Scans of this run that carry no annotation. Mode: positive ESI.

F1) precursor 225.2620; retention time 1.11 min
# over 50%
207.015
# 15 to 50%
165.082 200.928
# 4 to 15%
111.116 125.071 153.084 178.928 181.132 182.885 195.053 201.834 203.147 204.835 205.099 208.897
# up to 4%
147.115 179.166

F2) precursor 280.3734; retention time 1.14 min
# over 50%
180.012
# 15 to 50%
208.015
# 4 to 15%
148.011 153.021 181.004 182.026
# up to 4%
120.110 154.075 177.095 179.050 201.147 205.062 220.070 230.058 248.975 252.024 261.994 263.314

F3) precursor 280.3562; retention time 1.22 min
# over 50%
180.020
# 15 to 50%
208.022
# 4 to 15%
153.016 181.049 182.029 249.030
# up to 4%
120.077 123.059 133.047 148.006 149.000 161.056 186.997 192.036 248.043 250.109 252.088 262.064

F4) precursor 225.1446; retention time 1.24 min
# over 50%
207.047
# 4 to 15%
152.111 157.928 165.114 167.209 179.000 205.109 208.033
# up to 4%
119.145 133.176 195.146 209.022

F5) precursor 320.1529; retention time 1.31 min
# over 50%
290.062
# 15 to 50%
161.939 302.000 303.099
# 4 to 15%
190.000 201.049 271.066 272.137 283.188 291.051
# up to 4%
171.116 219.022 232.147 242.896 255.022 289.069 300.758 301.195

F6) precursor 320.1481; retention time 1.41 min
# over 50%
290.060
# 15 to 50%
161.966 291.027
# 4 to 15%
189.997 250.109 271.971 289.044 301.057 302.101 303.200
# up to 4%
150.118 151.127 160.947 192.010 212.928 254.053 303.897 305.709

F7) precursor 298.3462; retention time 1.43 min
# over 50%
180.022 280.033
# 4 to 15%
153.035 182.060 279.180 281.011
# up to 4%
120.043 122.995 133.108 148.041 181.044 195.045

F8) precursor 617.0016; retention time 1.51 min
# over 50%
320.079
# 15 to 50%
321.130
# 4 to 15%
290.038 318.052 549.242 598.006
# up to 4%
258.053 288.872 291.065 334.044 433.888 504.787 522.074 525.303 553.335 564.034 571.875 599.088

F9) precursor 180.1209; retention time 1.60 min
# over 50%
149.964 150.103 152.980 158.897 159.971 163.053
# 15 to 50%
153.191

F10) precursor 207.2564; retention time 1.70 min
# over 50%
187.084 189.116 189.866
# 15 to 50%
159.865 195.921

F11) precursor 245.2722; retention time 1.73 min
# over 50%
120.108 217.080
# 15 to 50%
103.003 161.146 186.104 188.053 200.894 215.148 227.097 231.023
# 4 to 15%
106.991 115.990 172.928 183.053 185.059 189.147 195.960 199.928

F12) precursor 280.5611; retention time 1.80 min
# over 50%
180.016
# 4 to 15%
153.070 181.009 182.064
# up to 4%
120.030 123.008 147.992 149.012 150.050 154.053 161.996 230.012 248.074 249.009 250.042 252.000 262.016 263.122

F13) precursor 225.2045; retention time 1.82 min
# over 50%
207.012
# 15 to 50%
143.053 164.960 205.006 207.995
# 4 to 15%
169.052 177.083 181.022 183.054 188.960 193.115 201.866 205.958
# up to 4%
103.111

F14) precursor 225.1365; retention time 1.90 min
# over 50%
206.947
# 15 to 50%
123.022 165.018 205.122
# 4 to 15%
121.016 147.072 167.177 168.928 203.086 207.959 223.054
# up to 4%
103.143 135.074 194.897 195.190

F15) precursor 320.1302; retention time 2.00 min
# over 50%
290.061
# 15 to 50%
161.942
# 4 to 15%
151.102 180.924 187.931 190.073 190.960 195.053 272.022 287.989 291.047 300.165 301.004
# up to 4%
192.098 250.935 275.206 288.965 305.334

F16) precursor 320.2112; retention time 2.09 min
# over 50%
290.072
# 15 to 50%
162.018 189.996 300.988
# 4 to 15%
107.897 160.961 180.951 201.116 205.959 272.048 273.147 274.932 287.042 288.946 291.089 302.023 303.234
# up to 4%
220.899

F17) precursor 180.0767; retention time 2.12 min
# over 50%
120.043 159.891 161.065
# 15 to 50%
118.022 120.990 158.986 162.022 165.084
# 4 to 15%
152.991

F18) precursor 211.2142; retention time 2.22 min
# over 50%
182.022 190.960
# 15 to 50%
106.991 150.871 164.084 175.022 183.176 191.977
# 4 to 15%
123.021 133.115 137.959 175.227 196.053

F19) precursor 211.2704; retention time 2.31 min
# over 50%
105.053 131.022 174.981 183.083 195.022
# 15 to 50%
125.116 138.084 142.053 148.990 164.910 165.148 191.004 191.866
# 4 to 15%
121.109

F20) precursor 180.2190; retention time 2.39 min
# over 50%
160.180
# 15 to 50%
123.019 151.052 153.011 158.968 159.923
# 4 to 15%
133.016
# up to 4%
161.969

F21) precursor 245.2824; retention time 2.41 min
# over 50%
217.108
# 15 to 50%
143.975 203.147 215.951 225.021
# 4 to 15%
102.973 115.083 136.053 138.990 161.029 161.182 193.989 197.084 201.178 208.834 214.989 225.968 226.128

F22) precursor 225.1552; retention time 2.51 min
# over 50%
207.009
# 4 to 15%
163.928 165.142 165.959 205.110 205.985
# up to 4%
144.017 181.067 194.241 200.897

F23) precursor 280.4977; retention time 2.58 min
# over 50%
179.986
# 4 to 15%
120.059 148.001 153.003 180.994 182.023 248.051 252.115 263.097
# up to 4%
123.013 149.032 154.015 162.099 168.011 179.088 202.040 208.006 245.257

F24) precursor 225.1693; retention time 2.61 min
# over 50%
207.067
# 15 to 50%
152.974 205.049
# 4 to 15%
125.116 163.053 164.959 166.178 189.022 197.084 204.028 205.177 207.959 209.007 215.147
# up to 4%
120.860 126.925

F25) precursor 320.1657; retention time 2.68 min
# over 50%
290.083
# 15 to 50%
161.933 190.011 291.061
# 4 to 15%
133.991 159.958 181.028 197.022 259.054 271.992 275.991 286.147 287.000 289.033 289.743 297.775 300.206
# up to 4%
191.983

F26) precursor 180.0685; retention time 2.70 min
# over 50%
159.975
# 15 to 50%
107.009 151.834 161.084
# 4 to 15%
120.020 177.833

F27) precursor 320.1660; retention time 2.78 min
# over 50%
271.994 290.042
# 15 to 50%
161.919 180.963 270.941 291.079 302.012
# 4 to 15%
165.039 189.979 254.011 264.022 269.957 272.990 273.175 286.979 299.947 301.167 303.207

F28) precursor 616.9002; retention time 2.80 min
# over 50%
320.063
# 15 to 50%
321.059
# 4 to 15%
290.032 318.071 548.971
# up to 4%
189.930 271.052 272.027 276.960 302.034 319.239 546.074 547.005 547.926 549.937 578.128 578.927 584.259

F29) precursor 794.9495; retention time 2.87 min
# over 50%
547.959
# 15 to 50%
529.975 548.972
# 4 to 15%
479.030 502.024 520.037 530.955 545.996
# up to 4%
451.012 460.977 477.982 491.033 507.002 512.047 518.976 547.016 568.365 568.984

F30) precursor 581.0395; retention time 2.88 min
# over 50%
301.993
# 4 to 15%
272.023 303.022
# up to 4%
273.050 323.035 333.991 546.012 548.928

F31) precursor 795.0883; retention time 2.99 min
# over 50%
547.980
# 15 to 50%
529.966 548.993
# 4 to 15%
502.018 519.987 530.963 545.991
# up to 4%
479.051 486.975 490.985 492.039 502.973 504.991 519.033 547.029 568.697 571.501 632.871

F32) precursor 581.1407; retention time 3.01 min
# over 50%
302.048
# 4 to 15%
272.021 303.040
# up to 4%
272.901 283.241 348.786 518.977 546.020 548.866 574.685

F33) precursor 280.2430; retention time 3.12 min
# over 50%
180.047 187.079 208.024
# 15 to 50%
159.106 161.052 163.067 177.091 178.065 179.027 202.036 205.037 247.992
# 4 to 15%
176.074 186.101 192.060 209.042 220.028 262.021

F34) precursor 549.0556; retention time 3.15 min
# over 50%
439.045
# 15 to 50%
269.015 437.998 440.023 521.001 529.975 530.966 531.959
# 4 to 15%
320.082 451.026 451.967 477.903 485.954 501.919 505.026 512.088 512.856 520.009

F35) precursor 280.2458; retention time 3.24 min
# over 50%
180.027 208.058
# 15 to 50%
176.059 177.058 187.048 202.069 205.040
# 4 to 15%
148.081 153.004 159.058 161.032 163.020 178.039 179.022 181.007 182.034 220.043 248.102

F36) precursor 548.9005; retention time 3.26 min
# over 50%
420.982 438.974 440.128 460.989 504.709 531.491
# 15 to 50%
256.839 320.159 336.835 390.990 429.742 453.890 459.969 488.079 492.972 530.022 530.909 532.084

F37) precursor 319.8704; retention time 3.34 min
# over 50%
290.072
# 15 to 50%
161.925 189.985 270.008 286.987
# 4 to 15%
156.053 180.994 212.972 214.127 229.048 231.041 243.990 257.992 268.987 272.025 288.008 291.026 303.072

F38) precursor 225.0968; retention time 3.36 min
# over 50%
207.020
# 4 to 15%
165.021 177.083 179.087 188.865 205.082 206.112 208.093
# up to 4%
131.992 134.959 137.115 147.928 192.084 200.960

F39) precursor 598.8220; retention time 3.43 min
# over 50%
320.084
# 15 to 50%
318.043 321.101
# 4 to 15%
290.133 302.045 319.064
# up to 4%
291.042 302.877 348.087 438.874 439.918 440.949 539.978 559.004 568.007

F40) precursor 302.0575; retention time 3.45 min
# over 50%
271.031 272.021
# 15 to 50%
283.091
# 4 to 15%
200.004 226.978 228.000 254.008 269.992 282.111 284.118
# up to 4%
183.970 198.982 211.096 215.036 252.958 256.010 272.989 273.217

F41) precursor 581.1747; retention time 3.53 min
# over 50%
302.015
# 15 to 50%
271.997
# 4 to 15%
254.019 271.033 303.002
# up to 4%
198.925 213.055 228.046 255.104 270.004 270.173 273.021 289.803 299.333 301.299 302.671 303.714 355.152

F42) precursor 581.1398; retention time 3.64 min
# over 50%
302.027
# 15 to 50%
271.998 302.982
# 4 to 15%
198.973 213.008 227.935 253.993 270.977 301.022 320.974 341.956 359.784 453.871 479.918 543.633 547.391 561.918 563.000

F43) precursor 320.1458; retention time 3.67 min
# over 50%
290.078
# 4 to 15%
145.985 150.078 161.986 173.995 180.959 189.968 287.029 288.056 288.960 291.089 300.980 301.998
# up to 4%
191.009 251.062 279.116 292.867 303.036

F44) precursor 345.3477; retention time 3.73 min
# over 50%
313.038
# 15 to 50%
169.047 314.052
# 4 to 15%
327.083
# up to 4%
170.045 328.051

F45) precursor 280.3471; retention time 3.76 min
# over 50%
180.030
# 15 to 50%
161.030 179.048 208.056
# 4 to 15%
147.981 152.992 159.064 177.098 178.071 182.082 186.975 188.009 202.012 205.012 220.052 248.074 249.015 262.012

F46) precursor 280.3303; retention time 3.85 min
# over 50%
161.023 180.022 208.054
# 15 to 50%
133.072 177.054 178.022 187.058 192.030 202.087 204.995
# 4 to 15%
153.052 162.106 163.099 179.041 182.053 220.021 247.973 262.022

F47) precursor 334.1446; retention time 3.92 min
# over 50%
271.973 302.003
# 15 to 50%
271.036 302.943 314.090
# 4 to 15%
186.053 199.024 226.946 248.151 270.025 273.072 282.214 289.240 297.148 297.957 316.109 317.091 322.122

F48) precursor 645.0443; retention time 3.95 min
# over 50%
333.958 434.960 494.086 502.022 571.241 575.834 580.867 581.584 582.082 599.685 629.087 633.982
# 15 to 50%
433.178 544.138 584.337 607.593 607.962 627.740

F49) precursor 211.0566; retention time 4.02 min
# over 50%
181.090 183.164
# 15 to 50%
150.147 151.094 163.147 165.084 175.147 179.053 194.055
# 4 to 15%
113.146 191.112 193.803 194.771
# up to 4%
176.985

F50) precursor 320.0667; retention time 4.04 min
# over 50%
290.050 300.033
# 15 to 50%
161.988
# 4 to 15%
160.983 181.059 189.926 191.986 258.991 275.073 277.071 288.978 301.164 302.032
# up to 4%
157.088 183.990 266.147 292.053 300.981

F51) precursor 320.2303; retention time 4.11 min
# over 50%
290.070
# 15 to 50%
161.941 190.049 291.053
# 4 to 15%
150.116 159.947 191.978 234.178 272.164 279.869 287.074 297.713 299.959 301.037 301.836 302.261 316.948 318.284

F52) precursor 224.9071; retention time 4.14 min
# over 50%
137.116 205.120 206.934
# 15 to 50%
102.960 107.147 159.084 163.084 164.971 214.935
# 4 to 15%
110.103 123.113 137.896 176.927 183.145 189.116 200.835 205.990 208.052

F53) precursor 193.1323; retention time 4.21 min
# over 50%
129.085

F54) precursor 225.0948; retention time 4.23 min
# over 50%
193.086 205.015 207.060
# 15 to 50%
103.105 119.079 165.086 166.959 180.991 208.928
# 4 to 15%
109.083 121.147 156.083 168.959 205.957

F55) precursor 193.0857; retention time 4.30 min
# over 50%
113.022 173.085
# 15 to 50%
121.115 164.926

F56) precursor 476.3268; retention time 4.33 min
# over 50%
459.171
# 15 to 50%
457.118 460.159
# 4 to 15%
362.991 392.077 413.122 435.207 441.008 457.995 458.835 459.856
# up to 4%
181.127 320.335 340.990 381.095 401.898 419.052 444.171

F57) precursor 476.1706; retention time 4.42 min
# over 50%
459.166
# 15 to 50%
419.116 429.141 444.089 447.998 457.043 457.466 457.992 459.356
# 4 to 15%
229.075 269.977 283.023 293.742 362.055 381.906 412.954 457.239 460.180

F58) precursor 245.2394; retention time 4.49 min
# over 50%
120.089 217.120
# 4 to 15%
154.098 161.151 186.195 189.066 197.058 200.096 207.072 215.129 226.080
# up to 4%
135.084 163.053 180.991 183.803 210.147 216.147 227.084

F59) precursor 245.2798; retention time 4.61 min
# over 50%
120.030 217.058
# 15 to 50%
100.050 172.022 173.147 189.124 198.116 200.085 200.959 215.114 225.130 225.897 228.084 232.996
# 4 to 15%
180.896 190.897 209.110 233.152

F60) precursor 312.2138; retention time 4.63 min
# over 50%
284.028
# 15 to 50%
255.996 266.023 294.045 294.958
# 4 to 15%
165.015 176.003 199.893 206.009 207.963 210.025 220.033 236.029 264.224 267.068 285.070 293.029 296.166

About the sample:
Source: Fungi
MS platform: amaZon X
Preparation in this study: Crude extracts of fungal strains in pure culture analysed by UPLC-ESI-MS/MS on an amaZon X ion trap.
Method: UPLC-ESI-MS/MS, amaZon X
Setting: root endosphere isolate
Material: crude extract of pure fungal culture
Data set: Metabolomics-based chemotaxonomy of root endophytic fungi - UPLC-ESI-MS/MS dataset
